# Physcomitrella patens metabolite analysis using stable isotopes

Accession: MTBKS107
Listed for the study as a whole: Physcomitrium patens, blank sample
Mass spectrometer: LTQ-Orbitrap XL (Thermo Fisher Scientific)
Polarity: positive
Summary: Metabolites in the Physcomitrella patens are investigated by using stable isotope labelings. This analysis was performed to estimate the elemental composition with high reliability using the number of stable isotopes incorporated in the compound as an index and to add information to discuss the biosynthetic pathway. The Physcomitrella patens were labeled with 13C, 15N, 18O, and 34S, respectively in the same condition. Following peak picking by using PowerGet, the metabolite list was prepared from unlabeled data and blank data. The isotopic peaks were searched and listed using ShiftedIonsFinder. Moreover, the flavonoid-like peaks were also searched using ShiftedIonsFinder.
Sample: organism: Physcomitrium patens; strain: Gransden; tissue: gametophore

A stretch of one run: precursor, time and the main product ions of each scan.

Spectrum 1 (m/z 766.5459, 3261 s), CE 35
731.1972:4;
587.3825:100;
569.3669:12;
337.2277:3;
307.3833:2

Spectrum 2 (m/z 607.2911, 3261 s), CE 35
579.3288:2;
575.4103:4;
548.3684:8;
547.3229:100

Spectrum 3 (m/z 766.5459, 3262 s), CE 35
749.2485:12;
731.9451:7;
718.6669:8;
717.5539:4;
700.2840:8;
679.3895:14;
657.9107:5;
588.5147:100;
587.2571:17;
575.1657:4;
570.6188:9;
569.6384:10;
543.1971:16;
502.9675:4

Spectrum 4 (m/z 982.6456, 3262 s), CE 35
965.9543:55;
964.6331:90;
963.6752:95;
932.5549:47;
911.4535:60;
884.0894:40;
794.7469:61;
781.3872:64;
724.5894:50;
699.6569:40;
655.5724:100;
633.7941:45;
619.2180:32;
606.4238:46

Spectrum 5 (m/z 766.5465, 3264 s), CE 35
731.2350:6;
587.3298:100;
569.4160:14;
337.3406:5

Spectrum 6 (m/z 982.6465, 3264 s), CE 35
963.6085:52;
938.2568:26;
914.5518:82;
898.5546:100;
884.7311:46;
881.3021:26;
851.5878:45;
775.6219:29;
703.2481:38;
643.4951:44;
641.3283:37;
557.5765:43;
464.3691:32;
405.1803:43

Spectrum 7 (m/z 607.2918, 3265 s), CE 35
579.3248:3;
575.3005:5;
548.3523:11;
547.3046:100

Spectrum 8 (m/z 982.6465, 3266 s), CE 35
948.0997:35;
916.3715:100;
911.2678:33;
877.3901:37;
857.7213:89;
801.9792:43;
731.5935:46;
687.2827:68;
682.0299:31;
641.6133:39;
634.5983:36;
550.6193:33;
447.2952:52;
446.0053:41

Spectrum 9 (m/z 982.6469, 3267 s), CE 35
785.2679:13;
766.9998:2;
641.4235:100;
623.5257:18;
549.5833:5;
499.2211:4;
361.3557:4;
337.2393:35

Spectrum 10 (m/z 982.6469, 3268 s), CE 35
965.5459:34;
893.5183:35;
843.6066:49;
804.8718:46;
761.4225:33;
701.6753:41;
699.5977:81;
698.8738:85;
667.6798:34;
642.5765:36;
507.7972:47;
500.3315:69;
486.1369:100;
386.4209:27

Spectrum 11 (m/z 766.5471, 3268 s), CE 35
748.6773:21;
717.8201:8;
713.3051:8;
699.5370:11;
632.9619:8;
587.3637:100;
585.4042:6;
572.9910:14;
569.5589:17;
555.5641:13;
524.2427:8;
495.5558:6;
461.3157:7;
367.0934:12

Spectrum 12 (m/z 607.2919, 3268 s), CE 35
579.2844:2;
575.3236:4;
548.4034:12;
547.2921:100

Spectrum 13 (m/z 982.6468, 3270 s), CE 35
785.4166:13;
767.3560:2;
641.3993:100;
623.5002:22;
549.4860:5;
499.2496:3;
361.2247:4;
339.4174:2;
337.2036:38;
287.2057:3

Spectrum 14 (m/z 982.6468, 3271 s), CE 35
965.8875:100;
947.5587:38;
917.1597:38;
891.8079:30;
885.6466:34;
880.7977:31;
840.4015:30;
835.5164:33;
689.5381:78;
687.8356:60;
650.8629:40;
641.7819:42;
585.3497:45;
367.2760:35

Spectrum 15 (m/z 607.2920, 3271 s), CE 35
575.2341:3;
548.3574:14;
547.3470:100

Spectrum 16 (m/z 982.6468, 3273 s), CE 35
803.2561:3;
785.2897:13;
767.5150:3;
641.3834:100;
623.4601:21;
549.4715:5;
499.2875:3;
361.2762:6;
337.3489:34

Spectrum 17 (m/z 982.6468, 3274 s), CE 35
965.3469:47;
931.3647:100;
923.6339:57;
916.2855:66;
915.6270:41;
875.4536:50;
806.6907:45;
754.3166:55;
726.2400:37;
671.3137:47;
642.3088:47;
541.5386:44;
337.4097:67;
313.7352:39

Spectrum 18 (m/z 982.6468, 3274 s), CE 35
952.6229:42;
917.1292:52;
892.7117:46;
687.4083:28;
635.0710:26;
625.6837:26;
623.4441:29;
577.2917:50;
515.8740:100;
500.3305:26;
481.2511:34;
477.2296:27;
464.3040:29;
463.2069:53

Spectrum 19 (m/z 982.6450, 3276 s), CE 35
785.2969:12;
767.4420:3;
641.3787:100;
623.4692:16;
549.6884:2;
499.1692:2;
361.1486:3;
337.2471:37

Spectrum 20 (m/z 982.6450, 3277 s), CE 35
935.7747:44;
917.5540:49;
897.7135:46;
870.6637:40;
868.5840:30;
825.5359:32;
785.8578:100;
731.4418:57;
705.0624:62;
699.5923:31;
517.3075:66;
428.3157:48;
427.2830:38;
337.2450:58

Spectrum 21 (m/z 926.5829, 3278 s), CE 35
907.2550:16;
890.7283:31;
858.3380:28;
794.9244:23;
771.8698:15;
746.9935:38;
741.3833:18;
585.4091:100;
575.4014:17;
430.9105:39;
429.2976:24;
325.3781:25;
295.0156:22;
284.0552:18

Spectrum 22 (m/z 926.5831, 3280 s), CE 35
908.5936:15;
907.7401:17;
906.4689:13;
890.1467:43;
876.7793:10;
867.4476:18;
849.5864:15;
803.2202:11;
670.5849:9;
585.4483:100;
461.6829:12;
430.9399:29;
370.7145:9;
358.7839:15

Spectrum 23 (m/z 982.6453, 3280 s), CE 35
964.2805:100;
925.8696:31;
909.6144:31;
878.9750:33;
821.4309:76;
801.3624:65;
785.2834:52;
777.3534:37;
709.4745:37;
694.7373:32;
687.7280:32;
682.3569:31;
574.9139:45;
445.1968:30

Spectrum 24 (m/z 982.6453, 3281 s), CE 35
965.4446:80;
920.3031:38;
865.3417:47;
855.6278:42;
755.6324:100;
748.0551:92;
741.6349:27;
699.9749:70;
671.7778:48;
553.6213:36;
548.2845:63;
547.4080:48;
453.1709:26;
351.0577:23

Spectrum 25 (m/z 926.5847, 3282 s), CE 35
907.8710:14;
895.7655:13;
889.6331:13;
877.6360:17;
868.7753:14;
866.3012:12;
707.5214:13;
615.8561:41;
601.2749:11;
585.4639:100;
569.3152:11;
566.9136:16;
356.1667:19;
353.1038:15

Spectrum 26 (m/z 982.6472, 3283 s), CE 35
895.6294:57;
883.1652:58;
865.1237:32;
753.3411:62;
727.6904:60;
698.1294:56;
679.1932:54;
674.4919:42;
665.5815:61;
651.8391:74;
641.3184:100;
592.2726:42;
517.1962:33;
309.8739:70

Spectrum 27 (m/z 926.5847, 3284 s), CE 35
909.7743:24;
859.5618:19;
806.1656:23;
729.0787:25;
586.3776:50;
585.3275:100;
575.3340:22;
567.4255:14;
539.6983:28;
481.9050:14;
469.3768:20;
423.2690:13;
357.0192:20;
336.3853:19

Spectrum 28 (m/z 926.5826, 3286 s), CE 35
907.8071:16;
890.8824:13;
887.5486:19;
871.4235:16;
768.1708:14;
671.1524:13;
585.3971:100;
579.3925:16;
477.4408:21;
463.3276:14;
443.3073:14;
430.0432:13;
429.0375:60;
277.2260:13

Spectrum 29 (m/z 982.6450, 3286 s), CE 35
946.2318:57;
895.5634:71;
892.4958:40;
848.4908:71;
835.3450:100;
773.3682:52;
755.5585:57;
683.6694:41;
679.6160:49;
623.4382:57;
543.5731:56;
478.4212:54;
411.7205:43;
407.6729:94

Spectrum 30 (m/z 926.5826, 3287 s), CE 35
909.3857:40;
891.4850:31;
854.0688:47;
688.1278:41;
643.7769:49;
622.7006:40;
601.6121:33;
586.4048:77;
585.7247:100;
575.4534:32;
550.3383:39;
526.4957:41;
413.1686:38;
268.0272:45

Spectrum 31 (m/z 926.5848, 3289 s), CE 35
907.6274:41;
898.8445:14;
895.0821:23;
859.7278:19;
858.7470:14;
819.8926:21;
812.3076:18;
732.3519:20;
644.5402:16;
585.4399:100;
444.8756:16;
430.8918:19;
429.0783:30;
343.2031:21

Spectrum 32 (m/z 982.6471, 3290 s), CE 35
964.9821:63;
964.0594:43;
833.8713:27;
829.7050:17;
781.8864:74;
737.1930:18;
725.4946:100;
669.4707:29;
662.2141:47;
647.8442:26;
641.5082:100;
611.4353:55;
549.0855:17;
381.1738:32

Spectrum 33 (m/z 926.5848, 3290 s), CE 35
909.4859:22;
891.1628:24;
876.7202:24;
857.4250:42;
837.7889:24;
629.6733:34;
586.3314:44;
585.3315:100;
568.4623:26;
519.5359:22;
432.1641:26;
431.2859:30;
405.6789:23;
357.2404:22

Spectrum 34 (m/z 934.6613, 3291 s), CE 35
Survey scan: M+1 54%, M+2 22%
754.7862:3;
737.2854:12;
682.5234:6;
681.4881:3;
655.4205:6;
654.2792:12;
653.3723:8;
593.1618:32;
592.3355:12;
591.5363:4;
575.3814:69;
337.3089:54;
331.0784:2;
313.3305:100

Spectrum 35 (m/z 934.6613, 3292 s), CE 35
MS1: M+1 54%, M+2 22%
898.8777:41;
868.4402:52;
867.5817:50;
679.6403:43;
657.4537:62;
656.2220:100;
655.1995:78;
638.2902:44;
607.5294:50;
604.7296:59;
576.6926:44;
513.3333:58;
492.3696:44;
313.2689:100

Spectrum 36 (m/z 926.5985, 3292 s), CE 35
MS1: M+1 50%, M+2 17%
907.5759:45;
906.6381:54;
890.4007:79;
887.6379:50;
862.5724:71;
844.4576:42;
825.9096:81;
759.2376:41;
638.3757:44;
585.3334:100;
575.5758:81;
356.1110:44;
351.3600:48;
341.1856:51

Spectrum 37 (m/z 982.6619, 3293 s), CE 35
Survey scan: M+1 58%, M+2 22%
964.9261:37;
964.2761:75;
946.4421:62;
935.5654:83;
897.2734:35;
895.6117:42;
885.1089:55;
875.3772:31;
769.6569:46;
689.5657:79;
685.5423:36;
678.3320:39;
641.5848:100;
607.3920:28

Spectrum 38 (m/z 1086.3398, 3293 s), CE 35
1067.7446:11;
1036.5322:17;
876.2751:11;
856.8694:14;
798.1328:18;
445.3059:21;
428.9516:67;
415.2044:22;
370.7473:40;
366.4052:14;
355.1560:100;
340.9374:22;
326.9761:20;
325.1739:38

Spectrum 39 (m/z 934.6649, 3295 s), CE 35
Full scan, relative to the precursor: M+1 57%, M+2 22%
916.5733:38;
735.6396:88;
708.9457:45;
684.3772:68;
679.5880:47;
656.2483:91;
633.5278:36;
593.5064:43;
492.8536:37;
467.3063:37;
443.5444:45;
371.1765:38;
337.3490:100;
312.9739:71

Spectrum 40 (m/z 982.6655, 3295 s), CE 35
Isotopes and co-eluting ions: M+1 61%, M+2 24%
965.1270:51;
963.4026:100;
933.2571:54;
905.4249:40;
901.5364:34;
827.9421:48;
810.3741:68;
711.4948:55;
687.3164:41;
685.3953:39;
624.3099:88;
614.1631:42;
558.7743:37;
430.4010:50

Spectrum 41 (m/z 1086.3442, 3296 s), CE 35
1069.1187:55;
1037.0703:65;
1020.7837:22;
571.2754:22;
505.1727:29;
446.0260:24;
444.8574:32;
430.0587:39;
429.0340:100;
370.6960:80;
356.1885:55;
355.1830:72;
342.1051:34;
327.0959:41

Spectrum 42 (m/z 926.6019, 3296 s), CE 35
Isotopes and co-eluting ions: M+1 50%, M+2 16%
908.4105:25;
890.7007:100;
859.3365:34;
793.4819:43;
784.3560:37;
777.7056:27;
645.5680:40;
623.1700:36;
585.3287:77;
567.4966:51;
431.0925:56;
326.8573:36;
281.0461:26;
266.8692:32

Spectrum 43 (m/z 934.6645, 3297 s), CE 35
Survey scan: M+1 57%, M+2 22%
753.9946:3;
737.2762:15;
682.4968:3;
654.4472:9;
653.4089:6;
593.1653:51;
592.2172:8;
575.3671:64;
337.2648:45;
313.2526:100

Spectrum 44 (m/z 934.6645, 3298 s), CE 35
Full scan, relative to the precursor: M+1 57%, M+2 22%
916.6256:63;
875.9395:28;
851.8305:31;
835.2188:85;
828.3052:56;
781.5502:34;
684.7686:100;
657.6026:47;
656.4236:26;
655.3102:81;
654.3819:47;
613.5511:27;
579.2864:36;
391.0480:27

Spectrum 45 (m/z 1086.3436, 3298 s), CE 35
1067.4917:19;
1037.0712:30;
1036.4070:66;
1020.0254:13;
876.5109:14;
875.2357:16;
723.4871:24;
428.9448:100;
415.1314:13;
370.9566:35;
355.0454:78;
341.0998:56;
325.0123:15;
323.9188:13

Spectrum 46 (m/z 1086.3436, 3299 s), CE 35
1037.3021:26;
929.5533:20;
836.9111:24;
737.2614:28;
598.2539:17;
502.7631:56;
446.0893:16;
445.3228:27;
430.0483:47;
429.0247:87;
356.0887:17;
355.0230:100;
340.8686:89;
325.0984:26

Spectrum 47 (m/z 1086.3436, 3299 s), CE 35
1038.4688:100;
987.7924:32;
849.6058:22;
847.5181:26;
829.5608:24;
764.6850:21;
444.9151:32;
430.1843:32;
429.0167:21;
357.0862:34;
355.3248:51;
343.1447:44;
341.1516:49;
327.1482:20

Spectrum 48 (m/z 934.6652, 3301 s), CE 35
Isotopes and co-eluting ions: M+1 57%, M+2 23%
755.2140:5;
754.4180:2;
737.3598:17;
719.3432:2;
682.4122:3;
655.3270:3;
654.4136:7;
653.4977:5;
593.2280:54;
592.2869:11;
575.3829:78;
337.2928:57;
313.2595:100

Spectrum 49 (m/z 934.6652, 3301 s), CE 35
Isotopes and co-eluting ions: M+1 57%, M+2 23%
916.6525:70;
885.3709:74;
852.6440:25;
851.7372:100;
803.8864:28;
671.5589:28;
655.4453:29;
625.7745:34;
593.4955:25;
576.4266:36;
575.1892:58;
351.4199:27;
337.1942:33;
314.3273:29

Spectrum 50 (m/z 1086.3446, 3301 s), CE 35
1037.9083:50;
1037.2677:19;
575.8097:18;
503.8864:23;
444.8689:39;
429.9206:34;
428.8638:55;
370.9119:20;
356.0033:22;
355.0483:100;
342.2247:39;
341.1843:31;
326.9129:18;
325.0950:20

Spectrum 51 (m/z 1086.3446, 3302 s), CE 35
1036.4082:84;
965.3529:17;
876.4152:26;
787.2141:18;
665.2683:19;
502.7514:47;
445.2332:15;
444.5227:20;
429.0473:100;
415.3205:17;
371.0953:60;
355.1127:58;
341.1055:69;
324.9011:28

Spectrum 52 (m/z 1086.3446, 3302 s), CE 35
1038.0730:100;
1036.9182:18;
504.8661:14;
489.0033:16;
444.8046:44;
430.8107:21;
430.0143:21;
429.0740:71;
370.9898:26;
356.1849:14;
355.1354:33;
342.1505:22;
326.1461:16;
324.9583:29

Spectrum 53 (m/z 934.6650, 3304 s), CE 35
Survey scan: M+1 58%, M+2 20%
754.9733:4;
737.3087:17;
683.4998:2;
682.4282:3;
654.4149:6;
653.4177:4;
593.1824:53;
592.0904:7;
575.4897:62;
574.8809:5;
337.2479:53;
331.0185:3;
313.2418:100

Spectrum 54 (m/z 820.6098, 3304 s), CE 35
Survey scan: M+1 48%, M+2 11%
785.3322:9;
775.1283:8;
770.7029:9;
757.5057:13;
641.3619:100;
623.9239:12;
605.5253:14;
525.4740:10;
505.0280:7;
497.4630:12;
467.4023:8;
405.1947:8;
365.3802:11;
337.2850:36

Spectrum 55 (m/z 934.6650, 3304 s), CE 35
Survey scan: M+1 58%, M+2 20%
917.4897:52;
903.4855:61;
876.7833:50;
851.7567:51;
823.4308:44;
771.6960:32;
659.2139:34;
657.5723:100;
656.3422:33;
627.7105:40;
545.3916:36;
371.2080:62;
337.2434:78;
314.1962:30

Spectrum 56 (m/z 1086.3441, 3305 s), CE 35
1038.6292:100;
1037.7166:55;
1022.0574:37;
504.8373:55;
446.9770:91;
445.9907:70;
431.1588:55;
429.7199:63;
371.0995:82;
357.2159:52;
355.8881:75;
355.0693:71;
326.0128:38;
324.9956:87

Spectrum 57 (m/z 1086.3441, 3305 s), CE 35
1036.3711:77;
997.6113:19;
876.0771:13;
799.6368:17;
729.0602:15;
445.0904:36;
429.0118:84;
415.0987:14;
399.1095:16;
370.9789:20;
355.2000:100;
341.0596:29;
327.1871:44;
325.0057:50

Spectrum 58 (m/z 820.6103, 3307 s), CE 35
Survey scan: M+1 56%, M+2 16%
803.3487:3;
785.4182:6;
784.8163:3;
641.4203:100;
623.5778:11;
549.5106:2;
361.3612:4;
337.2759:46;
287.3200:3

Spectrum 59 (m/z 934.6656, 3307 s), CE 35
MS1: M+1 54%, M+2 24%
915.6823:100;
904.8417:41;
845.8151:67;
806.3009:29;
744.7272:31;
737.4118:51;
656.4886:55;
655.4715:74;
653.3757:38;
641.4186:59;
639.5988:49;
575.2856:88;
572.1660:45;
337.4038:31

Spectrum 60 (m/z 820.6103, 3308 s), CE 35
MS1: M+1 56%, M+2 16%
786.4616:10;
783.4733:15;
775.5728:7;
771.8581:7;
759.1675:22;
708.9849:16;
667.5909:17;
642.5213:100;
641.5221:11;
610.4039:21;
569.4059:10;
565.7770:8;
353.7314:13;
338.3005:23
